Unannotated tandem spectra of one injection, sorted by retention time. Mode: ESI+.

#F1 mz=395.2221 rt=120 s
70.067 428
86.099 195
110.073 965
155.092 875
165.112 72
168.099 86
176.087 77
178.136 97
192.081 85
208.111 132
210.134 70
217.121 432
221.104 246
223.052 77
231.084 73
235.119 85
249.098 418
266.124 999
267.125 225
300.146 77
314.173 246
317.194 72
322.169 118
328.139 215
339.204 115
345.164 145
363.187 142
364.170 129

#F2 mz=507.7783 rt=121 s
110.073 178
155.099 206
171.073 195
188.083 192
209.098 220
213.122 267
215.136 245
217.118 999
235.122 192
245.127 238
246.128 206
247.128 235
249.100 181
266.125 309
279.142 164
286.138 217
300.151 171
314.171 270
315.165 174
328.185 220
328.682 249
345.175 405
346.149 252
347.147 185
363.179 331
471.361 188
473.225 245
474.210 274

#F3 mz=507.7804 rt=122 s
70.068 88
110.073 158
155.090 167
181.096 200
191.082 124
208.108 176
209.093 175
217.118 999
218.118 107
235.121 133
237.118 197
238.125 79
246.120 103
249.097 89
266.125 450
300.143 111
314.172 642
315.171 89
328.182 144
328.681 88
339.197 77
345.168 300
346.153 183
363.176 474
446.207 104
473.222 170
474.208 320
491.235 193

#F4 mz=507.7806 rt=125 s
110.074 123
123.056 127
155.092 254
159.088 91
181.099 116
191.077 95
208.108 187
209.097 104
213.128 115
217.118 999
235.118 147
237.119 277
266.126 517
269.095 87
296.156 90
302.170 122
314.171 748
315.176 142
318.157 111
335.687 96
345.166 187
346.165 167
363.177 529
364.178 127
446.210 128
473.220 189
474.217 191
491.230 94

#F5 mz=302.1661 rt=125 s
70.068 927
72.081 203
84.046 601
91.051 100
98.061 286
130.052 112
134.053 143
136.075 999
137.076 132
143.116 100
147.077 398
151.121 112
162.049 89
164.076 126
167.111 100
169.132 953
169.194 112
170.134 180
196.094 112
197.133 696
199.159 103
200.068 89
215.116 100
227.101 470
233.129 584
244.130 587
245.128 92
261.122 246

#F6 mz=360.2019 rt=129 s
70.067 233
86.097 89
105.059 67
106.055 72
138.073 70
150.061 84
153.105 187
155.099 60
159.102 60
167.037 98
174.062 60
183.127 62
201.125 113
202.111 74
209.112 65
211.108 82
217.137 70
218.139 173
219.025 62
227.068 60
229.152 999
230.163 96
234.144 86
279.121 70
280.026 72
314.204 82
331.113 62
342.192 58

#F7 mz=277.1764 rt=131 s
70.068 547
84.044 320
86.099 253
92.076 62
100.076 75
115.087 52
124.013 49
130.051 210
142.005 45
147.079 170
165.139 77
167.151 154
169.132 469
170.135 77
178.999 45
181.137 45
183.149 999
184.156 132
194.119 123
197.129 107
199.110 64
211.145 745
227.106 185
228.110 62
241.156 54
244.131 266
245.128 85
264.204 235

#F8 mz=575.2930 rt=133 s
70.073 59
120.083 113
121.085 50
147.077 59
189.151 54
198.130 56
199.114 56
201.129 45
213.119 82
216.096 97
217.134 999
218.140 136
226.118 295
234.110 157
245.128 213
295.170 50
314.137 97
323.166 97
328.201 49
331.160 555
332.170 66
342.185 76
362.169 54
428.213 937
429.215 141
430.223 49
447.256 61
470.249 65

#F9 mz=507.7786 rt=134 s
110.078 217
116.074 131
181.098 260
211.136 110
213.123 270
215.144 155
217.121 595
224.110 153
227.097 118
237.122 139
247.109 104
276.115 137
301.146 123
314.173 999
315.244 104
322.243 110
328.185 372
329.179 137
344.172 104
345.172 139
346.151 273
347.161 126
363.182 407
419.209 107
449.277 134
474.213 228
475.207 193
476.272 131

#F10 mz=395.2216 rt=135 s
70.068 100
110.073 620
111.071 150
123.063 97
137.096 134
138.067 134
141.064 173
147.046 131
155.092 999
168.093 109
176.083 145
177.017 97
181.094 142
183.150 106
216.082 122
217.122 420
229.156 551
237.089 200
245.140 120
249.097 323
250.100 173
266.125 949
267.123 100
302.148 173
314.175 122
322.165 153
338.155 103
345.165 134

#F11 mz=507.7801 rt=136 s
110.071 182
181.097 194
183.149 177
191.080 197
215.137 138
217.119 999
218.130 127
229.152 265
235.118 160
237.123 205
244.164 280
248.110 133
266.121 277
267.126 166
296.159 190
300.145 208
312.192 173
314.171 545
315.172 133
327.149 142
345.158 225
346.154 267
363.177 391
446.206 147
448.258 157
473.233 155
474.217 275
476.249 188

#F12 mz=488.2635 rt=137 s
67.055 35
70.069 55
86.097 51
120.082 260
130.051 48
136.082 47
143.101 37
147.075 335
148.076 36
183.155 116
195.109 60
211.145 75
212.146 35
213.122 70
217.135 650
218.134 112
227.104 88
231.072 36
233.130 123
244.131 999
245.125 423
246.136 47
261.122 71
279.130 77
324.152 50
332.100 37
341.182 785
342.179 170

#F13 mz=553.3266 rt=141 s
167.080 118
183.149 107
184.104 78
195.076 92
197.127 50
199.186 84
203.103 49
211.144 162
212.105 297
213.118 91
229.155 999
230.118 737
231.114 54
244.132 315
245.113 109
266.145 71
291.121 56
307.188 61
308.163 97
309.145 231
325.190 170
326.185 51
343.194 113
422.242 53
423.228 63
440.251 268
441.253 70
553.325 60

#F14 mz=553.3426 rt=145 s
70.068 26
167.081 58
183.151 119
184.109 73
195.077 52
211.143 145
212.104 318
213.105 21
229.156 999
230.159 97
239.138 38
264.133 28
267.134 67
307.175 28
308.163 44
309.147 131
310.151 28
325.188 202
326.179 51
327.178 21
343.197 100
423.226 32
440.251 150
441.254 41
536.308 23

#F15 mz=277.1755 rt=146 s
70.067 300
86.097 530
98.064 78
115.091 96
122.067 162
125.074 352
139.088 217
151.085 144
153.063 82
167.081 999
168.100 87
178.049 119
183.146 389
184.113 432
195.077 507
196.068 98
198.126 80
210.150 144
211.141 283
212.103 805
215.071 85
220.141 203
229.151 229
236.142 101
239.137 245
263.142 85
264.131 112
267.134 82

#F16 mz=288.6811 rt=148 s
70.068 187
86.097 120
93.050 59
94.049 57
95.059 61
102.031 67
110.071 999
111.075 183
116.077 181
155.060 78
167.075 93
172.075 72
178.028 88
178.134 475
179.139 187
194.100 59
197.060 65
206.127 71
223.043 67
223.157 791
224.159 202
230.152 72
245.125 59
246.074 69
251.146 99
252.154 69
273.052 76
287.111 65

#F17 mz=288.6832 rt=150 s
70.070 66
84.045 76
86.097 215
95.063 73
98.059 85
108.059 66
110.072 999
111.075 181
116.071 181
123.056 124
132.082 64
137.088 103
155.091 69
159.065 78
166.069 94
166.814 78
178.134 965
206.113 94
214.054 82
218.135 80
222.165 71
223.154 861
224.156 154
230.133 119
233.122 103
245.125 89
251.151 337
256.123 66

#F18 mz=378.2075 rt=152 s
70.069 624
86.098 823
115.052 222
156.101 162
157.063 564
158.066 139
167.083 983
168.092 132
175.072 712
183.152 409
184.109 700
195.075 368
201.124 238
203.068 359
212.101 939
213.093 183
219.119 120
229.157 999
239.130 171
255.061 130
263.143 278
264.138 173
272.084 150
300.117 132
309.147 756
325.176 157
326.167 123
354.163 234

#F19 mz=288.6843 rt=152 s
70.067 47
86.097 140
93.049 88
95.066 140
107.068 37
110.073 999
111.074 82
116.073 132
117.074 46
150.123 37
155.108 39
156.093 41
166.091 43
176.094 39
178.134 739
179.135 182
191.108 40
192.152 65
198.099 43
199.096 45
206.128 116
218.120 77
223.157 810
224.160 85
234.121 73
239.119 52
251.154 234
252.146 58

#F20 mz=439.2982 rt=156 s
70.068 66
86.098 93
98.061 56
116.072 109
126.056 24
183.151 999
184.153 85
211.145 877
212.147 97
229.155 239
324.229 53
326.209 124

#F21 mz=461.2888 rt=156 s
70.068 120
126.053 49
141.049 29
148.068 29
167.114 46
168.043 46
169.134 481
170.140 43
195.114 77
197.130 233
198.127 30
214.124 26
231.082 26
246.124 26
251.128 38
252.120 28
263.141 999
264.140 126
265.144 30
346.214 36
349.180 44
360.194 698
361.196 261
362.203 27
364.221 133
365.221 29
382.092 31
452.335 26

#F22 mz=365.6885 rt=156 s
70.072 130
84.048 60
120.084 60
122.065 111
126.058 72
130.087 224
133.103 58
139.083 130
143.100 77
147.115 202
167.082 999
168.082 185
169.094 60
178.130 72
187.096 66
211.108 87
213.113 64
217.132 494
218.136 89
226.153 155
231.052 60
244.166 977
245.145 194
248.128 68
257.103 85
265.137 66
312.049 64
323.124 72

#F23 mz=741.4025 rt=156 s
120.084 67
155.080 202
183.150 384
213.087 138
217.134 129
229.155 100
230.113 999
231.113 106
240.169 176
245.125 124
252.136 124
285.198 104
302.149 111
326.197 98
337.221 451
338.225 95
344.184 91
365.220 306
368.228 67
399.212 91
440.246 86
484.294 275
485.298 147
497.274 140
512.289 566
513.291 160
604.297 67
741.393 315

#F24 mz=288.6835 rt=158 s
70.068 70
86.097 58
93.038 91
94.055 63
95.059 274
106.055 77
110.072 999
111.077 140
116.074 87
138.060 89
161.110 70
170.074 58
172.083 67
175.081 72
178.134 679
179.059 58
179.136 60
198.036 89
198.952 67
221.067 55
223.158 893
224.158 84
230.085 65
251.149 161
255.196 58
259.182 63
272.936 58
279.217 79

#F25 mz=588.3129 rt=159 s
70.068 253
120.081 68
183.147 100
185.088 70
199.109 257
213.093 223
217.134 162
217.819 104
223.109 77
227.102 551
229.147 280
245.138 210
247.125 166
251.038 70
263.148 266
294.185 74
326.181 81
334.206 74
344.181 999
345.182 81
346.191 79
351.088 72
360.151 74
379.176 102
406.119 77
464.164 70
471.208 70
491.242 108

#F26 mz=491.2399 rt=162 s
70.068 216
104.055 269
106.055 100
116.076 180
120.083 325
181.101 245
183.146 171
185.157 112
199.076 103
200.123 98
201.110 145
206.127 142
217.133 999
229.107 573
231.149 100
235.109 98
245.129 467
263.138 372
264.122 127
271.149 100
273.136 121
298.111 106
328.162 95
360.194 127
362.198 100
376.169 364
387.217 112
391.191 98

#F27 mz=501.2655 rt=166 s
136.073 132
137.069 71
143.093 79
155.084 264
183.152 286
204.139 219
211.141 128
213.092 227
217.128 246
230.116 999
231.114 126
233.128 146
240.168 99
245.125 118
246.122 87
252.130 144
261.124 106
301.189 124
302.189 100
337.222 315
338.229 116
344.148 81
349.172 77
365.215 144
389.793 81
390.178 83
399.206 87
409.194 83

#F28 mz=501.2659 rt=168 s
70.069 120
86.103 58
120.084 104
136.078 84
155.083 428
183.149 347
184.076 166
204.136 173
213.085 415
217.136 196
229.097 250
230.116 999
231.115 150
233.130 250
240.169 87
245.124 162
252.134 149
253.136 66
261.123 250
269.167 59
301.197 68
303.154 76
329.192 69
337.226 234
338.227 148
365.218 132
387.200 118
408.190 130

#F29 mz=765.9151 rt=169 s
120.084 84
127.086 49
155.082 369
156.085 30
183.147 121
217.129 60
229.155 999
230.127 71
243.104 30
245.131 53
252.134 52
261.134 39
284.138 49
302.151 160
337.225 125
338.226 31
365.219 56
366.210 53
376.215 63
391.179 41
500.274 34
506.248 30
512.279 52
530.299 138
531.310 86
577.295 60
594.327 123
595.331 119

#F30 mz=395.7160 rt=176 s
70.069 276
91.057 120
107.048 89
119.049 125
120.082 314
127.087 113
132.082 118
136.077 908
137.069 189
141.110 96
148.076 107
155.081 309
165.033 85
217.135 999
229.151 405
233.124 458
239.134 93
245.127 667
246.136 198
252.130 171
261.123 485
276.126 102
292.155 109
294.097 89
302.148 194
318.152 120
362.193 120
390.167 107

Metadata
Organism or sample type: Pseudomonas aeruginosa
MS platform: microTOF LC
Preparation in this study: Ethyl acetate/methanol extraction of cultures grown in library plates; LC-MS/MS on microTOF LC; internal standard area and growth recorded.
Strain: PA14
Genotype: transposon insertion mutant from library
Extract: ethyl acetate/methanol
Data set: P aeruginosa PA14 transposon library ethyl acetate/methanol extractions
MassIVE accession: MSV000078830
